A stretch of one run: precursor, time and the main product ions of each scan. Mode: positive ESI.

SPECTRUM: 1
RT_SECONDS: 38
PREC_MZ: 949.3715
453.1652 : 100 | 949.3655 : 37 | 535.1647 : 35 | 889.3533 : 11
$$$$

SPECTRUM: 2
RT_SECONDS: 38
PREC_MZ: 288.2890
288.2884 : 100 | 253.2163 : 46 | 271.2276 : 17 | 235.2026 : 5 | 217.1976 : 4 |
95.0886 : 4 | 203.0614 : 3 | 225.2186 : 3 | 120.1026 : 2 | 137.0498 : 2 |
58.0688 : 2 | 202.0635 : 2 | 115.0528 : 2 | 271.1852 : 2
$$$$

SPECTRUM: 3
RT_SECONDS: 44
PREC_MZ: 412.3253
412.3200 : 100 | 395.2996 : 73 | 283.1750 : 24 | 359.2810 : 8 | 133.0862 : 7 |
377.2689 : 6 | 89.0619 : 5 | 119.0848 : 4 | 177.1081 : 4 | 377.2096 : 4 |
395.2068 : 4 | 377.3141 : 4 | 71.0893 : 3 | 313.1556 : 3 | 88.1145 : 3
$$$$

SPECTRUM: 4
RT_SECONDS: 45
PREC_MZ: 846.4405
415.2109 : 100 | 432.2380 : 26 | 846.4395 : 13 | 119.0865 : 10 | 281.1388 : 7
$$$$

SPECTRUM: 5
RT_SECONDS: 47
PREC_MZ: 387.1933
387.1931 : 100 | 331.1294 : 88 | 370.1858 : 40 | 175.0147 : 37 | 314.1239 : 36 |
275.0666 : 9 | 313.1177 : 8 | 83.0528 : 5 | 231.0779 : 4
$$$$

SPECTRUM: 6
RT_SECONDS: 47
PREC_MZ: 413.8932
397.1995 : 100 | 119.0855 : 67 | 263.1273 : 44 | 135.0784 : 22 | 133.0635 : 14 |
313.1214 : 8 | 107.0827 : 5 | 133.0739 : 4 | 157.1101 : 4
$$$$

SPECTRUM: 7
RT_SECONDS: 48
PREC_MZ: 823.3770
437.1924 : 100 | 823.3681 : 61 | 409.1671 : 38 | 455.1665 : 8 | 453.1635 : 6
$$$$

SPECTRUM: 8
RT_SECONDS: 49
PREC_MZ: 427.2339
427.2337 : 100 | 59.0642 : 28 | 344.9780 : 12 | 391.3206 : 8 | 119.0890 : 5 |
262.9858 : 2 | 410.3264 : 2 | 133.0830 : 2 | 101.1107 : 2 | 185.1183 : 1
$$$$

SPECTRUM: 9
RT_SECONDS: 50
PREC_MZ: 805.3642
437.1931 : 100 | 805.3654 : 25 | 391.1630 : 11
$$$$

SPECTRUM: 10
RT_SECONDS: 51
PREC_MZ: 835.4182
421.2169 : 100 | 437.1927 : 59
$$$$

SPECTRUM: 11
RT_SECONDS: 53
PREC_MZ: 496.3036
496.3055 : 100 | 100.1135 : 15 | 397.2055 : 3 | 119.0851 : 2 | 438.1975 : 1 |
83.0874 : 1 | 263.1266 : 1 | 437.1916 : 1 | 479.3803 : 1 | 478.3040 : 1 |
479.3481 : 1
$$$$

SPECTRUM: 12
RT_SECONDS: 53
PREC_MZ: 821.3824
437.1944 : 100 | 407.1827 : 87 | 821.3857 : 43 | 453.1673 : 24 | 423.1613 : 5
$$$$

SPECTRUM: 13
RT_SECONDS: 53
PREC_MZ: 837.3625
453.1667 : 100 | 423.1567 : 75 | 837.3698 : 37 | 421.2068 : 8 | 423.2085 : 6 |
438.1997 : 6 | 437.1907 : 6 | 422.2001 : 4 | 439.1913 : 4
$$$$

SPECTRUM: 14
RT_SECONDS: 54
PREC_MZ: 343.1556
163.0754 : 100 | 105.0361 : 25 | 283.2676 : 13 | 234.0696 : 9 | 256.1624 : 8 |
230.2514 : 8 | 343.1523 : 7 | 308.2529 : 7 | 282.9713 : 5 | 227.0526 : 5
$$$$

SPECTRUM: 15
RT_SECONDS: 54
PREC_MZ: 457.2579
457.2536 : 100 | 161.1329 : 13 | 59.0637 : 11 | 337.2077 : 7 | 133.1028 : 4 |
119.0871 : 4 | 135.0784 : 3 | 88.1135 : 3 | 397.1259 : 3 | 397.2357 : 3 |
440.2682 : 3 | 422.3374 : 2 | 180.9801 : 2 | 337.1043 : 1 | 89.1157 : 1 |
60.0740 : 1 | 311.1129 : 1 | 423.2527 : 1 | 404.3233 : 1 | 397.2146 : 1 |
397.1794 : 1 | 440.3326 : 1
$$$$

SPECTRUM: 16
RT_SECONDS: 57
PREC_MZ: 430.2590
430.2599 : 100 | 133.0653 : 67 | 251.1281 : 57 | 88.1138 : 39 | 413.1989 : 20 |
279.1249 : 10 | 385.1965 : 7 | 119.0869 : 5 | 102.1266 : 5 | 333.3004 : 4 |
100.1137 : 3 | 111.0432 : 3
$$$$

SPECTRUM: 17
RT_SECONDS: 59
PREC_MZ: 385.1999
133.0657 : 100 | 251.1285 : 41 | 385.2022 : 27 | 265.1480 : 14 | 367.1872 : 11 |
105.0720 : 7 | 235.1334 : 6 | 367.3004 : 5 | 324.9640 : 5 | 59.0617 : 5
$$$$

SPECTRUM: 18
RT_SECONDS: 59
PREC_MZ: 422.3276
422.3271 : 100 | 405.1586 : 62 | 349.0965 : 59 | 293.0344 : 14 | 175.0186 : 6 |
85.0301 : 5 | 387.2746 : 3 | 362.1278 : 3
$$$$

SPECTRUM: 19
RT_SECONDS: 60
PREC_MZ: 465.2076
405.1648 : 100 | 429.3470 : 68 | 447.3453 : 51 | 133.0594 : 22 | 404.9893 : 20 |
339.0038 : 14 | 319.2741 : 14 | 429.3250 : 10 | 349.0999 : 9 | 59.0640 : 5
$$$$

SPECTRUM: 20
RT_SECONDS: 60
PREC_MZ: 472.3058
472.3053 : 100 | 88.1138 : 42 | 437.3568 : 17 | 455.3653 : 16 | 133.0681 : 15 |
102.1299 : 14 | 455.2839 : 13 | 412.1787 : 12 | 321.1701 : 11 | 419.3374 : 9 |
412.1472 : 6 | 419.3571 : 5 | 171.0992 : 4 | 74.0985 : 4 | 133.0582 : 3 |
119.0912 : 2
$$$$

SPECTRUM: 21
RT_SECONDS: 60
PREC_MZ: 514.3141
514.3148 : 100 | 100.1134 : 14 | 415.2111 : 12 | 119.0852 : 7 | 281.1364 : 2 |
135.0795 : 1 | 83.0870 : 1
$$$$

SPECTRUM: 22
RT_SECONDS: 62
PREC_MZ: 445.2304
445.2322 : 100 | 400.2119 : 27 | 59.0616 : 22 | 385.1936 : 20 | 265.1446 : 18 |
384.9603 : 12 | 119.0885 : 8 | 175.0167 : 4 | 59.0713 : 3 | 346.0252 : 3 |
325.1645 : 3 | 141.0516 : 2
$$$$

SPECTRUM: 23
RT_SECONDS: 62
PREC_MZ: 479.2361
479.2354 : 100 | 419.1841 : 68 | 419.2193 : 5
$$$$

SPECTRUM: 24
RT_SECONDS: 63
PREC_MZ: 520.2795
184.0734 : 100 | 503.2301 : 88 | 502.3303 : 22 | 217.1000 : 10 | 447.1678 : 9 |
124.9996 : 8 | 88.1150 : 5 | 417.2260 : 4
$$$$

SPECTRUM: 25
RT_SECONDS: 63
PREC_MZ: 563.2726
563.2772 : 100 | 503.3132 : 10 | 59.0612 : 5 | 527.3213 : 4 | 59.0713 : 4 |
267.1732 : 3 | 337.1943 : 2 | 503.1571 : 2 | 503.2283 : 1
$$$$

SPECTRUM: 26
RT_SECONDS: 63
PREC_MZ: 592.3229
592.3160 : 100 | 532.2769 : 29 | 88.1121 : 23 | 293.1820 : 14 | 178.1234 : 11 |
104.1089 : 9 | 162.9497 : 7 | 278.2262 : 5 | 100.1182 : 5 | 473.2013 : 5 |
184.0749 : 3 | 575.2441 : 3 | 296.0564 : 2
$$$$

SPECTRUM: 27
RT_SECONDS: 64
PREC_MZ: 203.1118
82.9994 : 100 | 203.1115 : 67 | 143.0559 : 65 | 101.0085 : 60 | 143.0120 : 25
$$$$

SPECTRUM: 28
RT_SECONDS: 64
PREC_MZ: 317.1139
317.1152 : 100 | 282.2496 : 22 | 256.9637 : 21 | 300.2628 : 14 | 264.2369 : 9 |
196.9199 : 5 | 98.9736 : 3 | 246.2278 : 3 | 162.1394 : 1 | 67.0545 : 1
$$$$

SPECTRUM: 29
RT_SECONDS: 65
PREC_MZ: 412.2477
412.2481 : 100 | 100.1130 : 96 | 83.0883 : 15 | 377.3045 : 10 | 359.2858 : 8 |
88.1157 : 7 | 261.2240 : 7 | 352.0193 : 6 | 321.1487 : 6 | 133.0618 : 5 |
359.3049 : 5 | 275.2765 : 4 | 261.1841 : 4
$$$$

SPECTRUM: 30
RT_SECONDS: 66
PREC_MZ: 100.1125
55.0575 : 100 | 100.1143 : 81 | 83.0876 : 78 | 53.0418 : 4
$$$$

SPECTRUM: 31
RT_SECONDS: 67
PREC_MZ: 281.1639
151.0271 : 100 | 150.0260 : 81 | 149.0215 : 58 | 281.1646 : 39 | 207.0875 : 14 |
98.9768 : 9 | 100.9742 : 7 | 121.0329 : 6 | 123.0332 : 6 | 57.0737 : 5 |
159.0249 : 5 | 122.0309 : 5 | 263.2310 : 5 | 161.0293 : 4 | 161.0006 : 4
$$$$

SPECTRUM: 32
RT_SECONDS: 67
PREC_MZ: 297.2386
150.0271 : 100 | 149.0234 : 90 | 280.1616 : 47 | 206.0872 : 21 | 297.2413 : 14 |
279.2331 : 11 | 205.0851 : 9 | 57.0725 : 6 | 237.1543 : 5
$$$$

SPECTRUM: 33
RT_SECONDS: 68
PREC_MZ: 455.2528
455.2509 : 100 | 59.0627 : 61 | 419.3582 : 5 | 401.3380 : 3
$$$$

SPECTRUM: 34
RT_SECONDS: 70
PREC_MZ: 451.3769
434.1572 : 100 | 415.3553 : 86 | 451.3745 : 82 | 433.3374 : 44 | 433.3596 : 44 |
391.3557 : 42 | 434.3316 : 36 | 405.3780 : 35 | 391.1644 : 31 | 416.3169 : 21 |
415.3699 : 21 | 233.1619 : 21 | 193.1200 : 19 | 121.1005 : 15 | 433.3115 : 15 |
59.0646 : 13 | 333.1312 : 13 | 331.1634 : 13 | 85.0204 : 10 | 84.0588 : 10 |
434.1948 : 7 | 120.0920 : 6
$$$$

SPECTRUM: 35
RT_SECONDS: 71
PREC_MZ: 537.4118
537.4080 : 100 | 520.2370 : 96 | 519.3950 : 27 | 279.1256 : 15 | 501.3974 : 13 |
519.4178 : 12 | 105.0715 : 11 | 370.2772 : 11 | 450.1571 : 10 | 502.3924 : 9 |
449.1485 : 8 | 400.1830 : 7 | 399.1869 : 7 | 299.2567 : 6 | 504.1048 : 6 |
484.3878 : 6 | 477.2758 : 6 | 405.3055 : 6 | 394.0985 : 5 | 281.0445 : 5 |
520.4072 : 4 | 481.1487 : 4
$$$$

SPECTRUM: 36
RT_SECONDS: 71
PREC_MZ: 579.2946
521.3411 : 100 | 301.1380 : 35 | 579.2895 : 23 | 184.0747 : 21 | 520.3369 : 18 |
185.0719 : 6 | 452.1597 : 5 | 562.2695 : 5 | 520.3184 : 5 | 503.3287 : 5
$$$$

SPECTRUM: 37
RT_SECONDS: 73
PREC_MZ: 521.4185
184.0732 : 100 | 503.3324 : 37 | 185.0762 : 30 | 104.1076 : 14 | 125.0001 : 5
$$$$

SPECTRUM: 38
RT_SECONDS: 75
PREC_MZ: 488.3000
488.3038 : 100 | 249.1127 : 57 | 415.2179 : 31 | 133.0636 : 28 | 471.2683 : 23 |
119.0845 : 21 | 231.1012 : 18 | 135.0804 : 12 | 471.3266 : 12 | 177.1228 : 12 |
309.1626 : 10 | 100.1125 : 9 | 291.1599 : 9 | 425.2301 : 9 | 435.3881 : 8 |
471.3937 : 7 | 428.0040 : 7 | 233.1272 : 7 | 281.1403 : 5 | 471.3569 : 5 |
471.3085 : 3 | 83.0876 : 3
$$$$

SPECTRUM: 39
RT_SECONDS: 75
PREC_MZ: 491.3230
491.3235 : 100 | 184.0708 : 16 | 431.1782 : 14 | 473.3614 : 6 | 375.1116 : 4 |
437.3458 : 3 | 455.3528 : 3 | 104.1067 : 2 | 431.1505 : 2 | 166.0594 : 2 |
86.1005 : 2 | 417.0867 : 2 | 341.2560 : 1 | 417.3217 : 1 | 279.1089 : 1 |
482.8528 : 1 | 124.9972 : 1
$$$$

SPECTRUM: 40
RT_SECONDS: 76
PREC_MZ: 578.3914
520.3381 : 100 | 578.3918 : 14 | 184.0719 : 13 | 502.3251 : 7
$$$$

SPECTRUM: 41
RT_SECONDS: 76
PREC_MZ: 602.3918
544.3394 : 100 | 602.3906 : 11 | 184.0723 : 10 | 526.3252 : 7
$$$$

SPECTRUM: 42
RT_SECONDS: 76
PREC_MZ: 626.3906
568.3383 : 100 | 626.3915 : 12 | 184.0729 : 10 | 550.3231 : 5 | 566.3001 : 5
$$$$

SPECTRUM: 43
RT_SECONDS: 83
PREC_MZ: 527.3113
527.3112 : 100 | 468.2763 : 18 | 184.0718 : 8 | 510.3134 : 6 | 104.1079 : 6 |
502.3245 : 5 | 386.2744 : 5 | 313.2698 : 4 | 509.2893 : 4 | 59.0641 : 3 |
455.1832 : 3 | 219.1740 : 3 | 337.2664 : 2 | 478.3393 : 2 | 424.2536 : 2 |
319.1938 : 2 | 338.2775 : 2 | 161.0208 : 2 | 467.2641 : 2 | 240.0977 : 2 |
497.7834 : 1 | 497.7620 : 1
$$$$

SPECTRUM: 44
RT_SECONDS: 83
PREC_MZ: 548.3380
548.3394 : 100 | 184.0734 : 37 | 531.3810 : 3 | 531.1812 : 3 | 185.0757 : 2 |
475.1241 : 2 | 186.0761 : 2 | 505.2323 : 2 | 530.3404 : 2
$$$$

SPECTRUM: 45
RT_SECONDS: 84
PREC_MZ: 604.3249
546.3531 : 100 | 184.0729 : 18 | 519.3257 : 8 | 441.3198 : 7 | 528.3398 : 7
$$$$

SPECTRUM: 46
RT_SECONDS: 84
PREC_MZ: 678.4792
678.4744 : 100 | 661.4495 : 13 | 618.1819 : 5 | 618.3028 : 4 | 291.2313 : 4 |
539.3072 : 3 | 558.2813 : 2 | 133.0845 : 2 | 184.0765 : 2 | 247.2047 : 2 |
518.3220 : 1 | 100.1150 : 1 | 616.2864 : 1 | 513.1793 : 1 | 676.2941 : 1 |
89.0608 : 1 | 618.2366 : 1 | 177.1168 : 1 | 335.2525 : 1 | 273.2193 : 1 |
520.3217 : 1 | 255.1584 : 1
$$$$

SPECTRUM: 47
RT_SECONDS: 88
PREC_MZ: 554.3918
496.3398 : 100 | 184.0731 : 22 | 554.3928 : 14 | 478.3284 : 6
$$$$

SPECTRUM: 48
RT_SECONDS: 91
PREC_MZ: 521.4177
184.0730 : 100 | 521.4196 : 97 | 503.3364 : 57 | 185.0772 : 24 | 462.2629 : 24 |
503.4087 : 22 | 104.1087 : 21 | 461.2569 : 19 | 105.1105 : 9 | 462.2400 : 9 |
379.2780 : 8 | 485.4114 : 6 | 245.2320 : 6 | 259.1150 : 6 | 124.9986 : 5 |
343.2617 : 5 | 457.4013 : 5 | 375.3436 : 4 | 460.2755 : 4 | 391.3628 : 4
$$$$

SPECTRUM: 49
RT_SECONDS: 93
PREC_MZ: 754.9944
518.3202 : 100 | 496.3369 : 77 | 754.9886 : 48 | 459.2477 : 19 | 184.0725 : 9 |
478.3257 : 8 | 104.1078 : 6
$$$$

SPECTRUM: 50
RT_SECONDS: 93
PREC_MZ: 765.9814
518.3207 : 100 | 765.9841 : 31 | 459.2486 : 29
$$$$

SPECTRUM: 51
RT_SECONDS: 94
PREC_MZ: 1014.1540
518.3206 : 100 | 1014.1496 : 84 | 459.2482 : 28 | 519.3243 : 19 | 460.2487 : 4
$$$$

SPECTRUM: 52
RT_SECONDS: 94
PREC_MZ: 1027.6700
1027.6599 : 100 | 1013.6414 : 11 | 991.6768 : 9 | 496.3351 : 9 | 518.3167 : 9 |
519.3257 : 5 | 1014.6592 : 4 | 459.2435 : 2 | 534.2951 : 2 | 546.3551 : 2 |
991.6246 : 2 | 545.3333 : 1 | 1013.6843 : 1 | 104.1108 : 1 | 496.3704 : 1 |
568.3362 : 1 | 544.3341 : 1 | 1015.6690 : 1 | 184.0744 : 1 | 535.3078 : 1
$$$$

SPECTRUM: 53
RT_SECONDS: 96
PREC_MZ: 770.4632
770.4631 : 100 | 496.3389 : 12 | 478.3279 : 5 | 184.0736 : 5 | 104.1085 : 4 |
497.3418 : 2 | 710.2492 : 2 | 459.2660 : 1 | 732.3416 : 1 | 629.2372 : 1 |
518.3215 : 1 | 652.3741 : 1 | 417.0091 : 1 | 496.3034 : 1 | 768.0143 : 1 |
357.9443 : 1 | 493.7692 : 1 | 688.3644 : 1 | 325.0484 : 1
$$$$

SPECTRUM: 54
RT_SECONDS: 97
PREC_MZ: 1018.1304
1018.1310 : 100 | 496.3381 : 10 | 522.3530 : 7 | 184.0722 : 3 | 478.3263 : 1 |
941.5051 : 1 | 991.6636 : 1 | 104.1077 : 1 | 1014.8787 : 1 | 510.3472 : 1 |
198.0893 : 1 | 955.4827 : 1
$$$$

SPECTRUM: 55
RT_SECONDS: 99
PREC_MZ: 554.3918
496.3387 : 100 | 554.3908 : 14 | 184.0728 : 13 | 478.3283 : 7
$$$$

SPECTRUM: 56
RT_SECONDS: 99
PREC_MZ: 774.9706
534.2909 : 100 | 535.2938 : 91 | 774.9732 : 82 | 536.3126 : 80 | 518.3237 : 67 |
515.8127 : 37 | 459.2536 : 31 | 496.3387 : 29 | 104.1040 : 25 | 519.3256 : 20 |
522.3502 : 16 | 520.3360 : 16 | 497.3379 : 16 | 616.1892 : 13 | 715.1651 : 9 |
536.2837 : 8 | 515.3000 : 8
$$$$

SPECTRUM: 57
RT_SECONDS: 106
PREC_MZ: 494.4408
494.4380 : 100 | 88.1141 : 56 | 459.3488 : 12 | 184.0715 : 10 | 477.3079 : 10 |
441.3366 : 8 | 283.1755 : 6 | 477.3866 : 6 | 477.2231 : 6 | 476.3140 : 6 |
166.0577 : 6 | 339.2951 : 5 | 435.1672 : 4 | 104.1051 : 3
$$$$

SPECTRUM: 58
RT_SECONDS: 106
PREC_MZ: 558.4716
281.2475 : 100 | 317.2686 : 69 | 558.4669 : 57 | 541.4435 : 48 | 523.4354 : 42 |
299.2560 : 24 | 505.4242 : 17 | 263.2353 : 15 | 207.1746 : 14 | 189.1634 : 12 |
245.2243 : 10 | 225.1846 : 9 | 499.2320 : 6 | 165.1635 : 5
$$$$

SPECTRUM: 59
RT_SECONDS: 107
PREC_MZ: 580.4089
522.3557 : 100 | 580.4080 : 18 | 184.0732 : 12 | 504.3436 : 6
$$$$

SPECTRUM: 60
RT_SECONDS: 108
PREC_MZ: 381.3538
364.3145 : 100 | 195.1220 : 94 | 196.1266 : 57 | 321.1980 : 24 | 89.0620 : 21 |
133.0860 : 17 | 134.0903 : 8 | 319.2022 : 7 | 177.1101 : 7 | 151.0978 : 6 |
260.9579 : 6 | 178.1130 : 5 | 90.0641 : 5 | 363.3116 : 4
$$$$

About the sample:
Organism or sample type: Rattus norvegicus
Sample: material: plasma; method: RP LC-QTOF
Data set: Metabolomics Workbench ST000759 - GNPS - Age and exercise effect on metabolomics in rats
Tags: Metabolomics Workbench, ST000759, MS analysis
